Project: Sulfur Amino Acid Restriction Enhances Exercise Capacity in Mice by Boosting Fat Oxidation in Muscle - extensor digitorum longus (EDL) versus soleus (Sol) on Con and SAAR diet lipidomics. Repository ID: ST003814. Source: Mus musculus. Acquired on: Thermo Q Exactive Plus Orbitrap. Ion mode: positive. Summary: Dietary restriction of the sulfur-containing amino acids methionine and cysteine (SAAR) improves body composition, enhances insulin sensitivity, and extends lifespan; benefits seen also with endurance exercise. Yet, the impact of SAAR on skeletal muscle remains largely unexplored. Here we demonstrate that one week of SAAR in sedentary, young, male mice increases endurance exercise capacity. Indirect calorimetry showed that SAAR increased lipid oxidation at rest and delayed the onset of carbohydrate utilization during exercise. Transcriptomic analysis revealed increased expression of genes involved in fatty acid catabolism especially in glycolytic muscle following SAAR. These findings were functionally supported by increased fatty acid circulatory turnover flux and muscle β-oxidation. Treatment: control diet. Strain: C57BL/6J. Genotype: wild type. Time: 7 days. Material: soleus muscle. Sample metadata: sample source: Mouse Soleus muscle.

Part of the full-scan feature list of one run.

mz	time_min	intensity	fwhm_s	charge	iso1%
420.259	8.33	4.6e5	8	-	-
724.498	8.33	4.4e5	8	-	-
461.285	8.33	4.2e5	10	-	-
334.295	8.33	3.7e5	42	-	-
865.596	8.33	3.0e5	7	-	-
492.316	8.33	2.6e5	7	-	-
267.174	8.35	1.7e6	8	1	20
399.357	8.35	1.0e6	10	1	29
658.509	8.35	8.1e5	13	1	39
570.355	8.35	4.8e5	18	-	-
314.268	8.35	4.7e5	10	-	-
419.276	8.35	3.9e5	11	-	-
496.692	8.35	3.3e5	6	-	-
900.522	8.35	3.1e5	36	-	-
414.357	8.37	2.0e6	11	1	24
297.242	8.37	1.3e6	11	1	19
991.671	8.37	1.0e6	6	1	50
414.321	8.37	8.9e5	13	-	-
538.314	8.37	7.3e5	11	1	29
571.237	8.37	4.8e5	8	-	-
397.294	8.37	4.1e5	14	-	-
534.296	8.37	3.7e5	7	-	-
473.344	8.37	3.0e5	7	-	-
821.569	8.37	2.6e5	8	2	95
285.184	8.40	1.1e6	11	1	21
371.101	8.40	5.2e5	8	-	-
463.130	8.40	5.0e5	8	-	-
297.082	8.40	4.5e5	8	-	-
445.119	8.40	3.1e5	8	-	-
637.515	8.40	2.6e5	6	-	-
267.210	8.42	2.2e6	20	1	21
333.276	8.42	1.7e6	10	1	24
476.373	8.42	1.1e6	8	1	27
410.398	8.42	5.0e5	8	-	-
275.273	8.42	4.8e5	10	-	-
407.200	8.42	4.6e5	10	-	-
799.556	8.42	3.2e5	8	2	96
331.190	8.44	2.5e6	10	1	21
622.371	8.44	1.0e6	11	1	34
426.393	8.44	7.5e5	18	1	27
